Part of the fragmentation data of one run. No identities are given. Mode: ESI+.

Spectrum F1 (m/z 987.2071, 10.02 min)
dominant (over 30%): 175.1287	226.9483	505.3370	795.5432	909.6105	965.6632	966.1617	966.6579	987.1951
intermediate (5 to 30%): 117.0902	157.1216	389.2533	430.9086	447.3058	563.3710	677.4453	679.4515	735.4790	737.4958	738.5032	853.5904	902.6037	912.6277	967.1785	983.4147

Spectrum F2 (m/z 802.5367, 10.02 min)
dominant (over 30%): 158.9636	226.9510	362.9270	430.9139	498.9015	802.5396
intermediate (5 to 30%): 87.0437	200.9539	265.9620	356.2158	460.8776	566.8945	600.8693	667.7985	668.1262	699.9890	742.4224	770.5085	783.5330	783.7020	783.8723	784.2042	784.5432	787.2039	799.5106	800.0287	800.5527	800.8647

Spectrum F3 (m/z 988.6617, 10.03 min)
dominant (over 30%): 988.6616
intermediate (5 to 30%): 226.9507	965.6530	966.1594	966.6588	986.1806	986.6839
minor (up to 5%): 87.0425	90.9755	271.1542	505.3371	679.4567	737.4946	787.8387	795.5413	853.5812	911.6365	936.6526	937.1466	959.6572	967.1660	970.6745	975.5252	979.6897	982.1616

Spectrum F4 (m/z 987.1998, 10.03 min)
dominant (over 30%): 87.0420	157.1003	226.9521	505.3300	563.3792	679.4625	737.5048	853.5749	911.6313	937.1351	965.6500	966.1548	966.6599	987.2012
intermediate (5 to 30%): 117.0952	331.2024	337.1080	445.2706	447.2935	506.3378	795.5444	967.1560

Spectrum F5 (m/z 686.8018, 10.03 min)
dominant (over 30%): 667.4537	667.7922	668.1235
intermediate (5 to 30%): 226.9497	666.7642	667.1107	668.4596	686.7949
minor (up to 5%): 90.9770	158.9756	226.1211	276.8436	362.9254	617.3874	633.7870	643.4341	649.4075	651.7720	666.6967	667.0048	667.2959	667.5214	668.3821	668.8016	669.1130	683.4130	684.4791	684.7961

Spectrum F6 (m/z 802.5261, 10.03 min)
dominant (over 30%): 226.9509
intermediate (5 to 30%): 87.0473	90.9758	158.9640	196.1084	252.8752	294.9384	362.9189	389.7359	430.9211	498.9036	566.8915	667.4473	700.0388	738.5177	778.0471	783.0417	783.5422	783.8674	784.2316	784.5568	787.8575	799.2097	799.5392	799.7966	800.5445	800.8819	800.9800

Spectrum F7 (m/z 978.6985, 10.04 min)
dominant (over 30%): 117.0906	226.9516
intermediate (5 to 30%): 99.0564	158.9648	265.9575	273.1880	294.9379	302.2055	362.9240	389.2537	430.9096	447.2941	476.3262	505.3250	563.3715	621.4042	679.4612	702.8602	737.4977	770.8494	795.5357	853.5729	969.6738	974.6473	975.1368	975.1769	975.6808	976.1363

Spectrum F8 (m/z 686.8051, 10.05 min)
dominant (over 30%): 667.4543	667.7883	668.1210
intermediate (5 to 30%): 667.1047	668.4641	686.8010
minor (up to 5%): 158.9615	197.1138	216.9250	226.9509	305.8836	325.2130	379.9175	487.9249	498.8927	553.3521	628.6776	659.2818	661.7753	666.4006	666.7804	666.9427	668.7923	668.8380	669.1153	683.4387	683.9472	684.4332

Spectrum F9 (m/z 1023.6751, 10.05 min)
dominant (over 30%): 988.6559	989.1599	989.6840	990.1849	990.6932
intermediate (5 to 30%): 158.9646	226.9521	991.1932	991.6890	992.1937	1019.2102	1019.7083	1020.2043	1020.6749
minor (up to 5%): 159.9616	200.9488	233.0389	336.9246	362.9294	365.1334	430.9068	480.8391	835.5396	966.6650	967.1650	979.6541	990.0690	1019.6401

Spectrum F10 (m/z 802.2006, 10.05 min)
dominant (over 30%): 226.9513	362.9232	430.9097	802.2040
intermediate (5 to 30%): 90.9786	158.9634	227.9592	229.1511	294.9372	392.9154	430.8479	498.9049	547.6882	566.8826	667.4478	755.1548	783.5418	783.8825	784.2136	784.5562	787.2261	798.5532	799.5499	799.6605	800.0187	800.1633	800.3391	800.5457

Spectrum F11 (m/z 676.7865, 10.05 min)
dominant (over 30%): 226.9502	337.1053	365.1352	366.1449	676.7812
intermediate (5 to 30%): 82.0362	87.0457	102.0467	118.0959	140.9711	200.9493	205.0442	209.1136	244.1649	285.1342	298.9731	336.9277	341.0205	345.0656	472.9102	512.9191	606.4531	631.3936	632.9445	661.4486	673.7981	674.4508	674.7858

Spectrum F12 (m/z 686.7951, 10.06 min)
dominant (over 30%): 667.4565	667.7899	668.1269	686.8034
intermediate (5 to 30%): 226.9507	666.7725	667.1091	668.4551	668.7928
minor (up to 5%): 87.0437	99.0809	158.9651	362.9258	430.9276	447.9090	619.4158	661.4489	663.1824	666.2249	667.3561	667.8749	667.9396	668.2307	668.3036	669.1350	683.4379	684.4754	684.8040

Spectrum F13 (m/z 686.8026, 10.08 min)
dominant (over 30%): 667.4583	667.7896	668.1280	686.8022
intermediate (5 to 30%): 666.7839	667.1135	668.4623	668.7845
minor (up to 5%): 226.9539	244.1671	279.1869	295.1478	385.9707	447.2960	466.3115	619.3842	648.0526	666.2150	666.3933	667.5690	667.9412	674.7909	683.4280	684.4398	685.1365

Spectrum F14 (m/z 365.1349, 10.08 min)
dominant (over 30%): 365.1365
intermediate (5 to 30%): 90.9762	158.9652	226.9499
minor (up to 5%): 91.0706	91.9803	92.9805	105.0327	158.9444	161.0088	162.9966	226.9139	227.9614	228.9562	229.0093	243.0944	244.1052	298.9917	360.6698	363.2029	363.2421	363.2928

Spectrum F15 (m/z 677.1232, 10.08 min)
dominant (over 30%): 365.1337	677.1252
intermediate (5 to 30%): 99.0812	135.0042	200.9556	226.9495	270.9774	325.8948	337.1057	338.1098	366.1380	367.1412	404.9135	430.9124	465.7821	621.4383	631.4008	639.5687	640.9109	673.4636	675.4539
minor (up to 5%): 145.0898	158.9476	215.1306	336.9283	344.9036	362.9319	588.3312

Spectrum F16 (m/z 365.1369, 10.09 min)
dominant (over 30%): 365.1357
intermediate (5 to 30%): 90.9767	158.9635	226.9521
minor (up to 5%): 159.9689	163.0709	227.9586	260.3102	294.9331	305.7761	335.1931	363.1526	363.1890	363.2429

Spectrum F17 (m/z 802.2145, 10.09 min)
dominant (over 30%): 226.9514	498.9038	802.2193
intermediate (5 to 30%): 87.0416	136.1125	158.9597	216.9507	272.1967	343.1842	362.9264	420.8927	430.9078	566.8966	634.8673	645.3604	667.4492	667.8067	733.1047	783.2094	783.5269	783.8576	784.2079	799.4937	799.5385	799.8821	800.0530	800.1454	800.5374

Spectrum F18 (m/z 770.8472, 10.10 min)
dominant (over 30%): 226.9528
intermediate (5 to 30%): 148.8834	158.9628	294.9404	318.2147	362.9256	430.9184	498.8982	499.9002	566.8901	600.9993	630.4131	634.8749	667.4650	668.1710	702.8629	745.1731	767.5023
minor (up to 5%): 90.9779	184.8909	320.8616	635.9150	640.4187	667.7872	720.1954	735.4703	751.6353	767.1510

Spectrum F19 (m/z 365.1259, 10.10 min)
dominant (over 30%): 90.9770	158.9631	226.9499
intermediate (5 to 30%): 128.8369	243.0996	363.2405
minor (up to 5%): 92.9868	158.8925	159.9678	163.0770	172.1218	211.1807	226.9063	227.9199	227.9526	228.1210	228.9537	261.1056	321.9898	358.2176	360.0417	363.1727

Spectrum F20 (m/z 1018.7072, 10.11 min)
dominant (over 30%): 226.9513	989.6910	990.1923	1018.7067
intermediate (5 to 30%): 158.9627	201.0116	336.9222	337.1048	355.2790	362.9291	410.4084	430.9240	446.8918	667.4672	922.7707	988.6385	988.6854	989.1831	989.6188	990.6767	991.1960	1014.8310	1015.2591
minor (up to 5%): 293.0580	338.9713	447.9054	613.9214	1016.6849

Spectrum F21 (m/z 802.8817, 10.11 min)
dominant (over 30%): 226.9528	362.9282	430.9135	802.8785
intermediate (5 to 30%): 136.1129	158.9650	229.1413	273.1764	472.9808	498.8897	531.9742	634.8626	634.9016	667.4727	668.1259	698.4249	759.5181	783.8624	784.2090	784.8716	787.5437	799.4564	799.5704	800.0450	800.5266	800.9049	800.9557	801.0369

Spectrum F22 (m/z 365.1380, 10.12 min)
dominant (over 30%): 365.1357
intermediate (5 to 30%): 90.9773	158.9643	226.9513
minor (up to 5%): 128.9437	187.0172	227.9531	228.9449	230.9871	233.0891	237.2711	243.1026	271.0878	282.9804	316.7838	332.4068	349.0378	362.1181	363.2129

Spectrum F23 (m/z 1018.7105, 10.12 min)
dominant (over 30%): 1018.7029
intermediate (5 to 30%): 158.9689	226.9519	362.9241	498.8970	865.9892	988.6715	989.1680	989.6919	990.1902	990.7010
minor (up to 5%): 194.0784	215.1442	216.9227	253.8891	313.2054	470.9365	566.9172	880.8531	963.8800	965.6527	972.9180	997.0408	1015.1658	1015.7128	1016.2131	1016.5725	1016.7430

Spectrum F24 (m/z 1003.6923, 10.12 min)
dominant (over 30%): 226.9502	337.1014	1003.6996
intermediate (5 to 30%): 101.0950	118.0958	158.9646	233.1752	298.9798	322.2198	338.1081	358.9478	362.9226	430.9126	431.9090	566.9014	567.9030	634.8658	635.8740	683.0143	685.4416	702.8598	735.3839	770.8522	823.4955	842.3050	907.4125	980.6693	1001.7835

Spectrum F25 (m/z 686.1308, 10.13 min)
dominant (over 30%): 686.1298
intermediate (5 to 30%): 117.0903	226.9492	666.7737	667.4578	667.7888	668.1200	668.4615
minor (up to 5%): 81.0317	244.1619	248.1631	362.9225	447.2866	667.3392	667.6482	667.7060	679.8185	680.4599	683.5508	683.9600	684.4586

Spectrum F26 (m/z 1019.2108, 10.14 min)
dominant (over 30%): 1017.6901	1019.2058
intermediate (5 to 30%): 200.9510	226.9526	227.9492	430.9096	989.6856	990.1868	1015.7024	1016.2215	1016.7167
minor (up to 5%): 158.9624	271.1512	337.1227	362.9227	394.8615	608.8558	621.4069	654.4317	728.4789	982.1810	988.6694	990.6931	991.2078	995.1885	996.1821	1008.5876	1017.5326

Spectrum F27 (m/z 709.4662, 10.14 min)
dominant (over 30%): 365.1375	686.1324	686.8025	687.1329	687.4775
intermediate (5 to 30%): 200.9513	226.9496	298.9678	362.9314	366.1444	404.9131	611.9236	667.4646	667.7941	668.1241	668.4669	686.4648	686.5435	686.6814	686.9030	687.8018	705.8120	706.1340	706.4746	706.7696	706.8230	707.4780	707.6198

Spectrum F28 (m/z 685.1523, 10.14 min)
dominant (over 30%): 226.9508	447.2907	667.4586	667.7968	668.1260	683.4316	685.1558
intermediate (5 to 30%): 158.9620	243.9428	329.2143	387.2307	389.2485	438.2864	622.9220	667.4184	680.4742	682.4693

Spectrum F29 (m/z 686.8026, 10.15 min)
dominant (over 30%): 686.8011
intermediate (5 to 30%): 667.4597	667.7877	668.1288
minor (up to 5%): 99.0782	117.0886	226.9531	233.1825	285.8510	387.2312	447.2944	621.4218	667.0928	668.4589	668.7947	681.8968	684.2126	684.4449	685.2823

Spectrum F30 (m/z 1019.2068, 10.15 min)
dominant (over 30%): 1017.6888	1019.2109
intermediate (5 to 30%): 226.9517	989.6888	990.1846	990.6898
minor (up to 5%): 87.0424	158.9657	252.8754	266.8187	343.2083	362.9207	621.4136	880.9709	924.1463	983.1546	988.6688	989.1543	991.1946	994.7065	995.1758	995.6842	1015.2286	1015.7217	1016.1880	1017.2089	1017.5408	1017.5844

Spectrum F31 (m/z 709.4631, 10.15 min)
dominant (over 30%): 686.4623	686.8032	687.1387	687.4740	687.8108
intermediate (5 to 30%): 200.9585	216.9258	226.9497	230.9916	302.9962	365.1397	366.1463	667.4582	667.7907	686.1296	688.1482	705.3723	705.4614	705.8060	706.1401	706.8021	707.4800
minor (up to 5%): 229.1035	337.1102	540.8960	668.1301	687.0632	705.9628

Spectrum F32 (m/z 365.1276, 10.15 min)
dominant (over 30%): 90.9771	158.9628	226.9519
intermediate (5 to 30%): 105.0352	111.0438	159.9845	163.0081	184.8904	243.0996	258.1425	363.2414
minor (up to 5%): 158.9281	227.9495	232.0651	241.7767	268.7745	298.9789	307.9499	349.0750	363.0793

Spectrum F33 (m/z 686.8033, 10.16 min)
dominant (over 30%): 686.8029
intermediate (5 to 30%): 667.7893
minor (up to 5%): 81.0335	158.9652	200.1212	226.9535	467.3029	496.3308	563.3784	667.4551	668.1278	668.4520	668.7992	679.4639	683.4381	684.4945	684.8234	685.1458

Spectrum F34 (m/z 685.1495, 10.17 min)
dominant (over 30%): 115.0764	158.9600	175.1329	186.1205	216.9256	226.9552	305.8696	325.2203	364.2000	389.2569	447.2942	505.3328	641.9462	667.4447	679.4792	682.3521	682.4668	683.3907	683.4441	685.1444

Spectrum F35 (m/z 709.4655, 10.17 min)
dominant (over 30%): 686.8066	687.1389	687.4715	687.8093
intermediate (5 to 30%): 158.9645	226.9536	365.1386	367.1439	667.7812	686.1279	686.4661	688.1422	688.4738	705.4640	705.7776	705.9106	706.1578	706.4468	706.4910	706.8011	707.4355
minor (up to 5%): 320.8688	336.9277	362.9190	404.9171	545.3791	667.4763	687.5703

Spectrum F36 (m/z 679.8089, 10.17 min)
dominant (over 30%): 365.1349	676.7900	677.1218	677.4194	677.4564
intermediate (5 to 30%): 117.0913	157.1032	186.1190	200.9546	226.9507	229.1494	267.1789	273.1790	302.2002	313.1974	325.2231	337.1067	338.1062	362.9250	366.1334	380.2594	389.2519	438.2873	467.3230	582.8829	661.7872	677.7943	678.1295

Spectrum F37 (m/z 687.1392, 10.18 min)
dominant (over 30%): 687.1399
intermediate (5 to 30%): 685.4370
minor (up to 5%): 87.0426	99.0826	175.1296	215.1464	233.1716	247.8324	286.8621	325.2155	389.2535	496.3262	505.3352	563.3662	667.1144	667.4571	667.7963	668.1300	679.4627	680.1536	683.4516	684.8301	685.1527

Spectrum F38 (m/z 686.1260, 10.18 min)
dominant (over 30%): 686.1288
intermediate (5 to 30%): 267.1786	389.2579	667.4531	667.7861	668.1172
minor (up to 5%): 81.0303	99.0813	158.9653	186.1204	226.9536	248.1652	467.3158	525.8575	679.4617	682.4486	683.4113	684.4732

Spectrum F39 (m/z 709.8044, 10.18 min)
dominant (over 30%): 686.8063	687.1447	687.4780
intermediate (5 to 30%): 226.9537	365.1379	686.1217	686.4760	687.8113	688.1462	706.4762	706.8190
minor (up to 5%): 200.9499	366.1444	472.8921	503.9649	540.9308	667.4517	667.7849	669.7175	686.6530	687.0624	687.5820	688.8213	706.1210	707.2996	707.4650	707.5169	707.6128

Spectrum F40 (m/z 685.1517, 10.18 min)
dominant (over 30%): 99.0829	158.9621	226.9491	267.1772	286.8643	305.8738	325.2209	364.2535	379.9142	389.2602	458.3136	467.3081	583.3948	621.4147	622.4268	667.4590	679.4746	682.1316

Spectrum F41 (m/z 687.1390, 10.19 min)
dominant (over 30%): 687.1382
intermediate (5 to 30%): 685.4377
minor (up to 5%): 81.0328	115.0768	175.1357	226.9537	267.1796	305.8701	430.9192	438.2839	447.2860	505.3433	621.4155	667.4523	667.7908	679.4634	684.4655	684.7997	685.1398

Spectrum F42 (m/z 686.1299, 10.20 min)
dominant (over 30%): 686.1224
intermediate (5 to 30%): 226.9489	409.2648	667.4589	667.7825	684.4698
minor (up to 5%): 186.1250	247.8279	267.1773	389.2491	505.3313	563.3772	619.4052	679.4733	680.4644

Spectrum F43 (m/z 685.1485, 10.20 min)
dominant (over 30%): 87.0460	226.9467	313.1947	363.9248	389.2538	438.2867	445.2760	467.3062	496.3336	505.3334	563.3766	622.4214	667.7897	679.4575	681.4658	683.4400	685.1500

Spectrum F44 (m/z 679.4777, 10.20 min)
dominant (over 30%): 337.1045	365.1360	676.7869	677.1219	677.4590
intermediate (5 to 30%): 99.0793	101.0945	117.0912	186.1246	215.1449	216.9224	226.9535	244.1685	247.8293	248.1652	267.1761	366.1396	409.2686	438.2812	438.7949	447.2938	467.3072	467.8228	496.3380	525.3524	675.9459	677.6974	677.7950

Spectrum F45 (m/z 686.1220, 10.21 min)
dominant (over 30%): 686.1228
minor (up to 5%): 81.0306	117.0895	244.1669	273.1844	305.8674	363.9170	389.2588	438.2885	447.2977	505.3415	563.3802	621.4163	667.4517	667.7932	679.4634	680.4559	683.4326	684.4673

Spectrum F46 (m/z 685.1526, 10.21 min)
dominant (over 30%): 226.9500	286.8547	306.2109	445.2763	447.2987	621.4177	679.4613	681.4726	685.1492
intermediate (5 to 30%): 305.8723	362.9257	409.7624	467.3146	563.3718	667.7933

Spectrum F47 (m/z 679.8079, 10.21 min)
dominant (over 30%): 365.1350	676.7924	677.1255	677.4022	677.4511
intermediate (5 to 30%): 81.0319	87.0443	117.0923	158.9644	226.9512	228.8144	247.8277	267.1764	273.1824	286.8593	337.1047	338.1101	351.2258	366.1360	371.2528	409.2703	438.2845	447.2911	467.3143	554.3646	563.3799	677.7889	678.1315

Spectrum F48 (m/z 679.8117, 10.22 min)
dominant (over 30%): 226.9531	337.1049	365.1364	676.7896	677.1218	677.4099	677.4534	677.7955
intermediate (5 to 30%): 81.0328	87.0430	99.0817	117.0910	186.1245	215.1460	244.1673	247.8297	267.1780	286.8615	338.1063	351.2293	366.1407	409.2673	438.2905	467.3092	496.3297	525.3493	661.4559	678.1238

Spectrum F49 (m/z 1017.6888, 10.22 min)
dominant (over 30%): 1017.6883
intermediate (5 to 30%): 226.9473	995.1803
minor (up to 5%): 158.9633	200.9581	271.1534	313.1990	331.2119	337.1110	379.9168	564.3901	619.4030	621.4289	743.6915	795.5270	855.6079	861.2762	911.6116	969.7142	989.1667	990.1777	994.6814	995.6990	996.1961	1007.7035	1015.2225	1015.7068	1016.0467

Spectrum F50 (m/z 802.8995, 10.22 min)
dominant (over 30%): 226.9533
intermediate (5 to 30%): 136.1139	158.9657	175.1220	227.9550	313.1972	362.9226	365.1443	394.8848	411.2228	430.9165	498.9019	527.4440	566.8903	634.8793	641.4648	686.8178	687.1599	687.4695	698.2507	783.5405	783.8698	785.0410	786.8617	799.7421	800.5489	800.8809	801.0382

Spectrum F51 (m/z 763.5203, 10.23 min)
dominant (over 30%): 101.0707	226.9529
intermediate (5 to 30%): 102.0738	158.9643	362.9294	686.7999	759.8391	760.1932
minor (up to 5%): 90.9766	102.1292	194.0980	320.8639	322.2017	329.2127	420.8862	420.9098	421.2398	440.9031	498.9054	626.8362	687.1478	687.7988	724.2370	728.4944	738.7988	741.7058	759.4831	760.1533

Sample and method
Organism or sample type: Homo sapiens
Instrument: maXis
Material: feces
Project: Danone fermentation study
Accession: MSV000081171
